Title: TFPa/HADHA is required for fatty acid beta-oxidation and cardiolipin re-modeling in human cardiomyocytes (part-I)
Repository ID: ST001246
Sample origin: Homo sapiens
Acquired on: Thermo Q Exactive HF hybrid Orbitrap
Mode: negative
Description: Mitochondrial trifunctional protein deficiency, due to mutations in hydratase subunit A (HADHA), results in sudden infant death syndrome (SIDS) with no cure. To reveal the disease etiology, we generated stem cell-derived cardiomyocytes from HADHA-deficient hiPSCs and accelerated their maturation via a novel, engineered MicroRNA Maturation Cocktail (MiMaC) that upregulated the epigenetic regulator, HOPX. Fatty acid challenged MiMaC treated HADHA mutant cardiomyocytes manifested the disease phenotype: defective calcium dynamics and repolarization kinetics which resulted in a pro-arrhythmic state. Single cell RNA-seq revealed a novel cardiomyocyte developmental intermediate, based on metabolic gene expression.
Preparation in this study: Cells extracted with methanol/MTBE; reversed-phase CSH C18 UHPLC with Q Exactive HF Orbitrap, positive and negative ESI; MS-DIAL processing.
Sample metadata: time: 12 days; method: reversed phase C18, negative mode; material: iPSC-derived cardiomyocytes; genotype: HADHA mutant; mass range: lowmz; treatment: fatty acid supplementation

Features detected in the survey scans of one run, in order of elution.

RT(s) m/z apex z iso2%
418 122.035 1.8e5 - -
418 212.132 8.2e5 - -
418 806.610 5.2e5 1 25
420 367.244 1.4e6 1 36
420 127.000 1.3e6 - -
420 146.965 1.1e6 - -
420 116.927 8.9e5 - -
420 212.020 7.6e5 - -
420 159.978 2.5e5 - -
420 220.020 2.2e5 - -
420 116.971 1.9e5 - -
420 481.331 1.9e5 - -
420 395.266 1.4e5 - -
420 119.946 2.7e5 - -
420 212.056 2.1e5 - -
420 789.550 1.8e5 - -
421 211.228 2.3e5 - -
421 212.926 2.1e5 - -
421 102.931 1.7e5 - -
421 159.975 8.7e5 1 -
421 394.263 7.1e5 - -
421 130.040 3.9e5 - -
421 641.537 3.4e5 1 -
421 1194.810 2.0e5 1 -
421 116.920 1.9e5 - -
421 825.623 1.5e5 - -
422 115.920 1.2e6 - -
422 101.933 7.1e5 1 -
422 212.016 6.0e5 - -
422 156.980 3.7e5 - -
422 160.973 2.5e5 - -
422 243.953 1.4e5 - -
422 687.558 6.4e5 1 14
423 673.542 3.5e5 1 -
423 663.514 1.4e5 - -
423 116.927 8.8e5 - -
423 212.134 6.2e5 - -
423 212.021 5.8e5 - -
423 313.079 3.3e5 - -
423 239.059 3.0e5 - -
423 165.040 2.0e5 - -
423 159.067 2.0e5 - -
423 148.051 1.7e5 - -
424 691.553 9.8e5 1 13
424 681.526 2.8e5 1 45
424 824.579 1.5e5 - -
425 730.577 6.0e5 - -
425 838.596 3.0e5 1 -
425 212.056 2.1e5 - -
425 713.574 1.5e5 1 -
425 127.000 1.5e6 - -
425 139.006 4.0e5 - -
425 814.553 1.8e5 1 -
426 215.897 1.5e5 - -
427 700.603 5.8e5 - -
427 727.622 5.6e5 1 -
427 701.606 4.4e5 1 23
427 710.632 3.5e5 1 -
427 718.572 2.5e5 - -
427 707.541 1.4e5 - -
427 832.624 9.5e5 1 19
427 724.647 4.8e5 1 18
427 824.614 3.0e5 1 -
427 678.605 1.8e5 - -
428 116.927 8.2e5 - -
428 109.040 3.6e5 - -
428 208.353 1.6e5 - -
428 215.899 1.5e5 - -
428 187.009 1.4e5 - -
429 127.000 1.5e6 - -
429 115.920 1.1e6 - -
429 806.608 3.0e5 1 -
429 698.632 1.8e5 - -
429 792.583 1.5e5 1 -
429 674.586 1.5e5 1 -
429 276.992 1.4e5 - -
429 122.035 1.8e5 - -
429 508.350 1.4e5 - -
430 212.129 6.8e5 - -
430 900.727 3.2e5 - -
430 695.596 2.5e5 1 -
430 668.577 2.4e5 - -
430 669.580 2.0e5 1 -
430 188.971 1.8e5 - -
430 158.938 1.7e5 - -
430 693.625 1.4e5 - -
430 114.935 2.3e5 - -
430 888.716 1.3e5 1 -
431 759.611 1.5e5 - -
431 212.133 7.5e5 - -
432 899.724 5.0e5 - -
432 885.707 3.0e5 - -
432 294.180 1.5e5 - -
432 611.526 1.4e5 1 -
433 155.070 1.7e5 - -
433 717.569 1.5e6 1 13
433 687.558 1.4e6 1 17
433 782.608 1.2e6 1 23
433 492.362 1.0e6 - -
433 673.542 9.5e5 1 9
